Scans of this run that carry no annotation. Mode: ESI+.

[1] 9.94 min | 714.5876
mass = { 141.0558,151.0768,169.0458,169.0864,179.0291,179.0686,180.0764,195.0617,197.0781,198.0823,211.0546,221.0421,222.0446,223.0578,224.0611,239.0519,241.0689,258.0689,259.0792,297.1299,313.1284,315.1342 };
height = { 69,160,145,108,78,87,57,220,187,76,69,958,186,256,77,417,999,52,61,93,136,52 };

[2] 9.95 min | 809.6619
mass = { 169.0459,207.0991,244.1319,246.1484,247.1494,262.1381,274.1360,290.1405,291.1416,292.1465,308.1461,316.1166,318.1290,334.1246,335.1253,336.1428,337.1484,354.1479,390.1814,392.1986,410.2069,809.6680 };
height = { 84,63,209,247,63,55,64,345,78,125,63,182,110,115,47,999,176,86,70,202,63,53 };

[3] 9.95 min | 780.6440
mass = { 184.0694,251.1394,279.1296,290.1483,297.1422,336.1407,363.2655,381.2744,391.2582,392.2592,409.2711,410.2678,494.4077,521.3937,522.3983,539.4050,577.4616,623.4535,651.5289,652.5320,735.5831,736.5834 };
height = { 50,78,161,48,82,49,76,52,999,240,319,62,59,516,155,62,45,69,91,85,171,93 };

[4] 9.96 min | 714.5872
mass = { 149.0584,151.0377,169.0475,170.0506,179.0361,195.0627,197.0780,221.0431,222.0462,223.0573,224.0620,239.0532,240.0607,241.0697,242.0710,259.0815,295.1157,297.1348,298.1349,313.1179,314.1327,351.1819 };
height = { 80,107,256,127,116,441,351,999,98,394,87,450,97,764,180,122,80,287,90,77,97,80 };

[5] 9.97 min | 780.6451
mass = { 157.0587,169.0486,175.1466,233.1232,246.1452,279.1310,290.1375,336.1418,391.2574,392.2545,409.2703,410.2653,427.2741,494.3981,521.3939,522.3976,605.4408,623.4523,651.5320,652.5319,735.5900,736.5883 };
height = { 66,80,115,239,160,379,127,139,999,209,537,67,88,93,715,179,105,101,167,121,259,260 };

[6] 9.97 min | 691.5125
mass = { 95.0745,98.9816,163.1438,173.0886,237.1120,335.1178,368.2553,378.2804,429.2908,465.2434,467.2565,493.3654,533.3768,543.3448,577.3698,579.3872,580.3837,689.4919,691.5125 };
height = { 38,40,31,36,36,30,33,34,33,69,52,38,33,33,171,180,81,490,999 };

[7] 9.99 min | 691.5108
mass = { 172.1199,177.0869,190.1174,199.0903,231.2074,281.1201,327.2296,353.1228,370.3615,465.2437,466.2424,576.4560,577.3729,577.5061,578.3799,579.3865,580.3916,591.3583,688.5639,689.4966,689.6102,691.5079 };
height = { 41,38,40,40,51,37,42,53,37,161,60,39,463,38,343,210,83,67,54,999,38,965 };

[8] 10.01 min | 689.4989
mass = { 124.0843,133.0987,167.0384,174.1069,177.1573,185.1390,221.0510,223.0644,227.1062,241.0630,251.1323,260.2074,295.2462,311.2731,405.3569,465.2526,466.2585,561.3864,577.3724,578.3635,579.3674,689.4915 };
height = { 54,52,71,52,48,48,54,47,50,64,51,56,49,61,48,202,56,51,223,131,77,999 };

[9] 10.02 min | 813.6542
mass = { 192.0620,210.0761,211.0676,238.0687,285.1551,294.1340,312.1445,313.1432,350.1967,351.1985,368.2091,378.2540,396.2729,424.2706,425.2695,442.2795,480.3347,481.3374,554.4045,555.4146,610.4727,638.4749 };
height = { 127,122,133,290,116,178,168,126,340,133,361,87,352,999,305,272,505,236,676,212,86,88 };

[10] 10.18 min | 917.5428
mass = { 561.2188,562.2145,563.2297,589.2557,591.2563,592.2724,593.2718,595.2543,606.2383,621.2358,622.2416,623.2323,639.2481,640.2476,673.3071,679.3140,691.3154,692.3181,899.5527,901.5484,903.5743,917.5406 };
height = { 174,86,50,53,80,72,134,54,53,999,337,95,326,83,121,139,311,73,79,72,96,117 };

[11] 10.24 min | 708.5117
mass = { 166.0853,383.1428,423.3586,439.1991,440.2128,495.2639,496.2688,497.2679,551.3251,552.3294,553.3323,607.3881,608.3978,609.3958,663.4542,664.4597,665.4623,706.6028 };
height = { 33,30,77,226,59,999,157,33,787,271,42,763,225,61,319,164,98,41 };

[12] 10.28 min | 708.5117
mass = { 439.2032,440.2079,495.2661,496.2696,497.2738,551.3289,552.3325,553.3358,607.3917,608.3945,609.3986,663.4537,664.4573,665.4612 };
height = { 194,46,999,278,49,960,321,63,737,276,61,406,176,44 };

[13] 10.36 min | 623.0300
mass = { 204.9711,248.9877,269.9336,289.9949,290.9297,291.9391,309.9464,331.9557,333.9420,351.9626,352.9459,393.9667,413.9769,415.9742,455.9785,475.9971,477.9901,478.9940,540.0043,541.0046,558.0159,623.0324 };
height = { 80,63,87,78,76,79,60,97,65,99,73,207,149,155,111,221,383,93,999,168,357,778 };

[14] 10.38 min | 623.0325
mass = { 269.9400,282.2792,289.9382,292.9218,331.9487,352.9441,393.9657,395.9646,413.9722,415.9739,455.9833,458.0045,476.0023,477.9894,478.9952,493.9963,540.0054,540.9989,558.0159,621.4167,621.5098,623.0324 };
height = { 65,68,86,66,167,59,171,100,140,107,324,58,95,261,61,63,773,101,309,57,61,999 };

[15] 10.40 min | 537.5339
mass = { 281.2910,282.2762,283.2803,299.3035 };
height = { 147,999,181,130 };

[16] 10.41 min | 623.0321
mass = { 245.9329,269.9337,274.9274,288.9338,291.9427,310.9532,331.9478,351.9610,353.9623,393.9707,413.9727,455.9957,457.9843,475.9932,477.9854,540.0051,541.0093,558.0132,559.0239,620.3810,621.4229,623.0334 };
height = { 70,68,70,91,138,75,93,180,77,181,242,198,116,177,558,999,101,261,106,67,117,999 };

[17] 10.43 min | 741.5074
mass = { 141.0488,159.1136,175.1489,189.1647,203.1817,221.1142,266.1685,270.1169,273.2341,276.2466,299.0527,350.2446,370.2601,407.3640,421.3580,422.3440,423.3545,439.3568,463.2919,711.6487,739.6561,741.5089 };
height = { 43,43,53,61,43,43,50,45,48,53,45,51,45,50,190,123,50,144,45,47,70,999 };

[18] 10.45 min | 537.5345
mass = { 281.2933,282.2771,283.2794,299.3040,300.3056 };
height = { 164,999,179,165,48 };

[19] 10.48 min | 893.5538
mass = { 539.1551,539.2419,540.2463,551.2286,555.2341,583.2447,610.2445,611.2502,612.2608,613.2605,614.2487,615.2563,616.2639,617.2659,889.5393,890.5607,891.5590,893.5580 };
height = { 33,999,432,83,31,49,55,138,52,53,52,341,114,57,68,47,36,274 };

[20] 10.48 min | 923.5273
mass = { 205.9842,213.1189,293.0947,517.2228,520.2382,553.2097,569.2157,570.2300,595.2864,607.2945,608.2632,613.2093,644.2146,645.2447,646.2439,647.2408,697.2974,709.5550,902.5421,920.5693,921.4966,923.5326 };
height = { 69,72,68,65,98,86,999,139,72,157,83,120,77,145,153,108,78,70,86,79,86,111 };

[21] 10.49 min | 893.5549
mass = { 539.2404,540.2422,541.2457,551.2190,583.2394,611.2575,613.2507,615.2589,616.2647,889.5350,890.5524,893.5525 };
height = { 999,345,66,41,38,49,35,352,112,32,56,241 };

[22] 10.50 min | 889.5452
mass = { 477.1978,538.2403,539.2397,540.2419,551.2303,552.2230,583.2281,592.2639,593.2739,594.2737,610.2605,611.2501,612.2559,614.2477,615.2595,616.2583,870.5790,871.5510,885.6518,886.6342,887.5687,889.5431 };
height = { 38,54,999,113,75,48,37,88,179,78,54,157,52,72,304,59,32,36,50,48,74,146 };

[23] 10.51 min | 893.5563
mass = { 539.2416,540.2435,541.2465,583.2335,615.2595,616.2607,617.2653,893.5558 };
height = { 999,391,67,45,283,74,31,196 };

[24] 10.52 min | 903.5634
mass = { 460.2314,492.2507,505.2181,519.2400,520.2449,521.2540,575.2789,591.2593,592.2664,593.2407,593.2794,606.2864,607.2527,608.2609,622.2470,623.2333,623.2634,625.2656,675.3149,676.3163,703.3527,903.5693 };
height = { 169,96,115,91,335,196,90,294,242,191,305,363,127,130,119,150,134,214,480,364,106,999 };

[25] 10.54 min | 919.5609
mass = { 476.2523,477.2627,491.2393,506.2582,519.2776,535.2652,536.2403,563.2685,578.2870,579.2939,590.2495,591.2614,592.2594,604.2626,607.2603,622.2778,623.2860,639.2884,641.2968,901.5497,902.5557,919.5598 };
height = { 154,258,210,279,243,221,320,500,679,353,275,252,158,354,173,355,208,208,167,354,215,999 };

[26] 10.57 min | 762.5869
mass = { 101.0738,183.0992,215.1767,278.1331,334.2097,336.2236,344.1818,380.2046,381.2133,392.2614,408.1925,411.3665,494.3484,495.3370,538.3324,606.4674,608.4649,650.4705,660.5011,694.5988,695.5722,762.5863 };
height = { 66,57,60,80,67,66,87,90,89,80,68,65,152,65,122,102,58,111,82,75,57,999 };

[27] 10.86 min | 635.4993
mass = { 133.0954,149.1269,150.0466,175.1418,309.1362,328.2799,441.3988,445.4104,617.4891,618.4939,618.5812,619.4916,633.4595 };
height = { 44,43,43,48,45,42,50,55,999,407,48,81,51 };

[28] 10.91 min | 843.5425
mass = { 185.0838,189.1651,503.2398,504.2449,505.2394,521.2471,522.2495,565.2437,566.2433,567.2456,840.6447,841.6234,843.5419 };
height = { 34,32,489,213,54,73,47,999,351,125,47,34,38 };

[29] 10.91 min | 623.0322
mass = { 101.9961,106.0445,225.1438,248.9849,289.9430,291.9405,331.9479,351.9574,352.9570,353.9560,391.9857,393.9652,413.9823,415.9702,455.9826,475.9881,477.9916,540.0027,540.9992,558.0059,559.0090,623.0334 };
height = { 138,100,101,204,156,119,102,141,128,106,123,151,270,227,269,116,275,800,238,237,138,999 };

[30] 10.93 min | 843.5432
mass = { 163.1455,296.2109,488.3153,503.2428,504.2524,505.2607,519.2424,521.2475,522.2549,536.3477,564.2304,565.2444,566.2449,566.5567,567.2477,730.5234,745.6660,840.5961,840.6346,841.6307,843.5416 };
height = { 39,33,39,561,132,79,40,126,65,36,36,999,147,32,66,34,45,34,62,39,115 };

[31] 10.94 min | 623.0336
mass = { 138.0947,206.9720,215.1802,254.9006,271.9297,329.9473,331.9512,352.9428,393.9720,413.9739,415.9758,455.9831,475.9967,476.9961,477.9860,540.0041,541.0074,558.0101,559.0247,620.4622,621.4243,623.0305 };
height = { 77,78,107,90,75,115,218,77,180,152,180,100,141,117,438,740,114,210,89,86,142,999 };

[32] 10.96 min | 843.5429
mass = { 141.0848,161.0938,199.1321,237.1149,395.3703,426.3231,427.2769,452.3186,491.2094,503.2451,503.4075,504.2381,505.2593,521.2534,522.2134,526.3128,565.2468,566.2460,567.2433,618.3965,730.5289,841.6214 };
height = { 60,47,50,49,51,52,50,51,42,330,62,177,52,137,50,56,999,245,107,56,52,51 };

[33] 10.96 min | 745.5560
mass = { 147.1149,162.0941,192.1864,203.1799,210.1289,241.0632,243.1687,245.2178,282.2905,287.1936,437.3203,455.3709,521.3127,522.3140,540.1992,589.4394,633.4282,634.4254,636.4541,743.5443,745.5593 };
height = { 34,37,49,34,34,39,37,72,66,35,42,36,116,67,37,66,358,113,37,42,999 };

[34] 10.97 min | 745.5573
mass = { 105.0001,157.1211,175.1027,176.0614,179.1130,193.0873,200.1556,240.0506,252.1218,311.1480,322.2033,363.1871,393.2293,424.3685,521.2964,522.3056,633.4354,634.4343,635.4503,705.9479,743.5910,745.5618 };
height = { 56,72,51,38,62,44,41,38,56,38,42,44,56,43,163,43,329,124,39,40,58,999 };

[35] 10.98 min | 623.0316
mass = { 161.0987,269.9360,274.9315,285.9491,300.2834,329.9563,349.9578,351.9574,354.9492,393.9805,396.9452,413.9806,415.9673,416.9592,455.9838,475.9813,477.9827,540.0060,541.0042,558.0224,621.4147,623.0302 };
height = { 79,135,78,116,72,122,68,133,69,99,74,130,166,80,134,104,151,999,67,238,88,599 };

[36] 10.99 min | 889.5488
mass = { 487.2048,517.2331,533.2242,534.2203,549.2590,551.2314,561.2108,592.2606,593.2379,594.2432,595.2411,610.2476,611.2522,612.2488,871.5447,887.5670,889.5419 };
height = { 41,76,225,114,46,88,90,31,999,345,41,100,390,207,38,156,32 };

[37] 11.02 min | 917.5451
mass = { 503.2367,517.2298,533.2126,535.2383,547.2256,552.2301,553.2339,579.2217,595.2595,596.2546,607.2187,607.2533,611.2451,621.2313,622.2433,639.2431,640.2427,641.2546,899.5291,900.5424,901.5463,917.5527 };
height = { 108,212,77,82,90,452,297,263,129,130,102,80,178,308,107,999,262,122,170,177,116,132 };

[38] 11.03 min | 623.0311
mass = { 196.9633,247.9308,253.0731,289.9505,333.9492,349.9646,351.9479,393.9584,414.9501,415.9821,416.9461,455.9915,457.9865,475.9922,477.9910,494.0241,495.9941,540.0020,541.0137,558.0110,621.4102,623.0295 };
height = { 114,82,66,86,144,166,106,199,73,86,70,107,85,184,272,66,92,999,68,185,69,784 };

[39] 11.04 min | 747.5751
mass = { 177.1600,195.0704,223.0917,233.1148,259.1685,261.2169,287.1681,311.2003,349.1938,489.2637,521.3240,522.3083,523.2729,523.3205,547.4089,633.4442,634.4400,635.4503,636.4631,637.4432,745.5682,747.5775 };
height = { 27,27,29,32,30,27,40,42,30,29,37,27,28,52,35,44,49,169,66,39,270,999 };

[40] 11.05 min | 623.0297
mass = { 121.0976,133.9699,212.9130,274.9304,292.9338,311.9426,331.9578,332.9394,351.9762,353.9627,393.9689,415.9702,455.9868,475.9863,477.9921,478.9654,540.0068,541.0004,558.0183,620.4581,621.4179,623.0349 };
height = { 96,96,93,113,88,125,89,106,114,98,210,206,228,215,510,81,928,190,539,97,117,999 };

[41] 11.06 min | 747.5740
mass = { 123.1039,205.1539,218.1251,291.2658,295.2681,306.2109,326.2126,337.2262,417.0743,480.3133,506.3090,507.3449,523.3124,526.3482,527.3219,602.4432,633.4343,635.4476,636.4574,637.4523,745.5625,747.5728 };
height = { 19,23,19,17,17,22,18,24,17,20,27,17,36,21,20,20,64,191,45,54,88,999 };

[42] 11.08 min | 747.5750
mass = { 137.1246,162.0519,194.9985,205.1046,224.0690,263.1556,420.2519,459.3188,472.3460,521.3110,523.3255,633.4299,634.4355,635.4527,636.4352,637.4468,638.4193,733.5836,744.5203,745.4090,745.5493,747.5731 };
height = { 42,56,42,50,40,36,41,51,39,47,136,70,86,160,77,40,40,38,38,42,183,999 };

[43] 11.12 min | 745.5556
mass = { 173.1319,175.1100,198.0841,227.1034,241.0632,259.0822,309.2758,423.3209,423.3546,430.3915,521.2996,522.3085,633.4340,635.4449,636.4600,672.4724,690.3299,703.5910,742.5099,742.6020,743.5272,745.5638 };
height = { 92,61,69,85,145,94,65,58,61,72,86,134,431,204,88,74,65,61,68,59,110,999 };

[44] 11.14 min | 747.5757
mass = { 109.0926,151.0693,165.1259,181.0815,194.9953,225.0696,241.0758,260.0758,322.2474,337.2352,522.3153,523.3107,575.2493,633.4302,634.4360,635.4550,636.4631,745.5565,747.5764 };
height = { 40,51,28,36,38,37,40,31,27,28,29,71,35,77,34,182,73,211,999 };

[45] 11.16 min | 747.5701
mass = { 217.1882,241.0650,281.2439,286.9704,325.2892,409.1750,409.2058,459.2922,521.3017,523.3217,620.3297,633.4242,634.4330,635.4427,636.4391,731.5983,745.5619,747.5726 };
height = { 51,38,41,40,40,80,46,38,55,95,40,155,118,293,71,48,384,999 };

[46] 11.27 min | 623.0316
mass = { 182.9662,185.0298,240.1708,282.2869,351.9771,352.9505,353.9515,374.9532,393.9703,395.9766,413.9754,415.9698,455.9867,457.9687,475.9829,476.0172,477.9859,540.0060,541.0095,558.0167,602.0434,623.0339 };
height = { 124,129,118,190,223,129,147,105,165,165,307,154,157,133,149,105,618,883,251,485,130,999 };

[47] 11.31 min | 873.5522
mass = { 535.2352,536.2390,537.2408,593.2746,594.2465,595.2533,596.2584,597.2647,873.5551 };
height = { 535,173,62,36,247,999,321,67,511 };

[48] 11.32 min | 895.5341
mass = { 541.2199,542.2242,543.2322,617.2378,618.2434,619.2347,895.5377 };
height = { 999,316,75,369,69,30,129 };

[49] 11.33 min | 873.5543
mass = { 535.2321,536.2321,537.2397,594.2444,595.2548,596.2615,597.2595,873.5480 };
height = { 613,209,35,328,999,339,82,447 };

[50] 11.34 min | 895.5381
mass = { 539.2509,541.2207,542.2260,543.2253,557.2288,585.2149,617.2402,618.2364,892.5749,895.5265 };
height = { 32,999,321,75,37,44,241,87,31,130 };

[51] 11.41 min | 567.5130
mass = { 119.9559,189.0379,229.1472,259.0740,282.2775,283.3011,284.2848,309.3309,310.3019,311.3108,312.3308,317.2295,323.1818,564.5984,565.6305,567.5081 };
height = { 51,55,60,53,271,73,49,83,153,92,74,54,49,101,51,999 };

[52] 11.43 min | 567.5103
mass = { 115.9615,145.0808,246.9953,254.1815,267.2596,281.2959,282.2756,283.2769,299.3045,309.3290,310.3076,311.3194,327.3349,328.3428,484.9591,564.6229,565.6415,567.5129 };
height = { 62,54,57,42,51,109,553,245,116,59,999,188,98,72,50,45,53,580 };

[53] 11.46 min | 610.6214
mass = { 281.2954,282.2766,283.2815,299.3029,300.3037,309.3244,310.3087,311.3126,327.3348,328.3390,565.5695,566.5682 };
height = { 225,797,241,388,85,227,999,223,390,80,120,38 };

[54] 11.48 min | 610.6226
mass = { 281.2940,282.2765,283.2796,299.3029,300.3072,309.3218,310.3081,311.3131,312.3155,327.3337,328.3333,565.5665,566.5655 };
height = { 228,999,206,388,66,186,881,257,49,309,82,77,57 };

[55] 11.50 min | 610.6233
mass = { 281.2953,282.2772,283.2812,299.3044,300.3087,309.3268,310.3097,311.3114,327.3348,328.3399,565.5666 };
height = { 312,999,169,390,111,256,833,228,422,156,96 };

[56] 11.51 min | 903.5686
mass = { 448.2246,521.2087,522.2087,522.2409,536.2422,537.2511,538.2464,553.2203,554.2219,555.2317,563.2881,579.2593,607.2590,608.2610,609.2609,623.2557,625.2580,629.2357,804.2920,886.5635,887.5594,888.5912 };
height = { 64,62,51,79,112,111,54,999,63,64,52,52,354,229,103,91,78,285,52,78,80,62 };

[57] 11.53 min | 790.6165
mass = { 120.9855,340.2797,420.2688,424.2701,722.6265,723.6321,724.6329,725.6447 };
height = { 45,70,260,34,999,539,92,42 };

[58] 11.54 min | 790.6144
mass = { 176.0224,191.1014,362.2694,364.2202,420.2680,421.2632,439.3517,722.6255,722.7211,723.6276,724.6327,725.6331 };
height = { 47,33,58,44,277,74,31,999,31,506,121,46 };

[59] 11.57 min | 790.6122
mass = { 287.9964,362.2585,420.2710,421.2665,722.6275,723.5701,723.6336,724.6347,787.6163 };
height = { 33,54,174,45,999,59,453,123,38 };

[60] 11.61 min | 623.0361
mass = { 173.1529,208.9672,217.1559,227.1782,231.2141,271.9306,287.9442,289.9418,309.9487,393.9630,395.9689,415.9655,433.9854,455.9881,476.0057,477.9872,539.9978,540.9971,558.0151,620.4078,621.4231,623.0359 };
height = { 177,155,189,198,232,160,179,244,215,464,354,382,189,411,174,717,942,191,433,201,177,999 };

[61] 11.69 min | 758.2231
mass = { 167.0524,221.0776,225.0398,226.0402,239.0939,240.0950,281.0475,285.0042,299.0612,300.0600,301.0590,302.0546,303.0236,344.9751,355.0706,356.0606,359.0271,360.0262,415.0469,417.0382,429.0829,503.1093 };
height = { 328,99,208,169,530,265,135,187,999,311,168,94,155,109,243,107,575,188,183,116,166,138 };

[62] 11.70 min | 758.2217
mass = { 149.0432,167.0546,225.0434,239.0936,281.0480,299.0597,300.0634,301.0554,344.9817,355.0683,356.0725,357.0611,359.0276,360.0367,361.0173,415.0336,416.0422,418.9958,429.0900,475.0085,503.0996,505.1018 };
height = { 142,643,242,554,169,999,252,230,263,317,115,105,527,254,111,255,153,107,220,156,168,97 };

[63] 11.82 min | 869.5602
mass = { 135.0764,166.0897,207.0875,355.0784,410.9677,493.2806,533.2576,534.2550,592.2650,593.2765,594.2909,595.2833,869.5596 };
height = { 55,59,64,105,88,75,468,134,485,999,411,60,404 };

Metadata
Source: Atta texana
Mass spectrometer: maXis
Extract: dichloromethane-methanol (2:1)
Setting: fungus garden layer C
Method: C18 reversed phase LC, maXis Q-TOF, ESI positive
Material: fungus garden
Title: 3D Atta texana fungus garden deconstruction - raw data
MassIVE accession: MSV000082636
